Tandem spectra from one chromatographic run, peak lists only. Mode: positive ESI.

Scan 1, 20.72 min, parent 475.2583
<pre>
247.1875 / 0.04
289.0610 / 0.62
307.0714 / 0.39
307.1075 / 0.06
345.1233 / 1.00
363.1344 / 0.55
363.2733 / 0.04
401.1855 / 0.50
402.3181 / 0.05
419.1963 / 0.24
</pre>

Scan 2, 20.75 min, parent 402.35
<pre>
283.2618 / 1.00
402.3557 / 0.57
</pre>

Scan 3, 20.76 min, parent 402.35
<pre>
283.2838 / 1.00
346.1841 / 0.02
384.2247 / 0.07
385.2557 / 0.04
</pre>

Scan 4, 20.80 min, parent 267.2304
<pre>
95.0848 / 0.52
109.1005 / 0.66
123.1162 / 0.56
137.1318 / 0.76
151.1474 / 0.46
165.1266 / 0.35
179.1425 / 0.41
183.1370 / 0.30
249.2203 / 0.89
267.2296 / 1.00
</pre>

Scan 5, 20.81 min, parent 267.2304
<pre>
123.0858 / 0.12
137.1218 / 0.16
151.1750 / 0.13
165.1354 / 0.13
179.1874 / 0.09
183.2350 / 0.16
197.1996 / 0.10
221.2384 / 0.16
231.2671 / 0.12
249.2177 / 1.00
</pre>

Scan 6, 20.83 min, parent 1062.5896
<pre>
283.2607 / 0.47
613.4438 / 0.03
659.4734 / 0.03
763.5565 / 0.03
777.5316 / 0.04
877.6663 / 0.04
1002.5025 / 0.13
1027.8877 / 0.02
1044.8182 / 0.14
1045.7058 / 1.00
</pre>

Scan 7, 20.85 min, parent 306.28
<pre>
109.1281 / 0.06
127.1235 / 0.13
141.1050 / 0.16
180.1883 / 0.28
206.2017 / 0.08
208.2429 / 0.11
218.2103 / 0.09
232.2369 / 0.06
288.2837 / 1.00
289.2746 / 0.12
</pre>

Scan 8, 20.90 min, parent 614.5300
<pre>
140.1182 / 0.06
363.2605 / 0.02
364.2651 / 0.03
460.4112 / 0.14
475.4031 / 0.35
476.3998 / 0.26
502.4628 / 1.00
503.3802 / 0.72
597.5102 / 0.03
599.5056 / 0.03
</pre>

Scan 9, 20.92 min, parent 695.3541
<pre>
307.3441 / 0.05
620.4615 / 0.05
635.4675 / 0.06
637.4086 / 0.23
639.4333 / 0.09
665.6331 / 0.05
677.7705 / 0.25
678.6983 / 0.22
686.5811 / 1.00
687.1891 / 0.24
</pre>

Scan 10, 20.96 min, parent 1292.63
<pre>
654.2065 / 0.14
943.7669 / 0.15
974.6350 / 1.00
1029.6808 / 0.12
1150.5886 / 0.14
1234.8708 / 0.17
1254.7753 / 0.11
1257.0337 / 0.18
1257.8796 / 0.11
1274.9216 / 0.23
</pre>

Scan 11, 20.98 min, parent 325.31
<pre>
109.1362 / 0.13
111.1319 / 0.07
123.0917 / 0.24
137.1122 / 0.11
151.1391 / 0.18
165.1531 / 0.21
191.1914 / 0.10
193.2371 / 0.10
289.3223 / 0.38
307.3169 / 1.00
</pre>

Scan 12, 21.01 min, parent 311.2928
<pre>
109.1201 / 0.13
123.1371 / 0.15
151.1595 / 0.22
165.1723 / 0.16
177.1775 / 0.09
191.1620 / 0.17
254.8732 / 0.27
275.2925 / 0.50
279.2180 / 0.17
293.2852 / 1.00
</pre>

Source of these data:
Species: Homo sapiens
Instrument: LTQ Orbitrap Velos
Extract: MPLEx chloroform phase (lipids)
Material: primary human microvascular endothelial cells
Method: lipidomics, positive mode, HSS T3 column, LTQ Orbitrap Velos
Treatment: icMERS-CoV infection
Time: 48 h
Project: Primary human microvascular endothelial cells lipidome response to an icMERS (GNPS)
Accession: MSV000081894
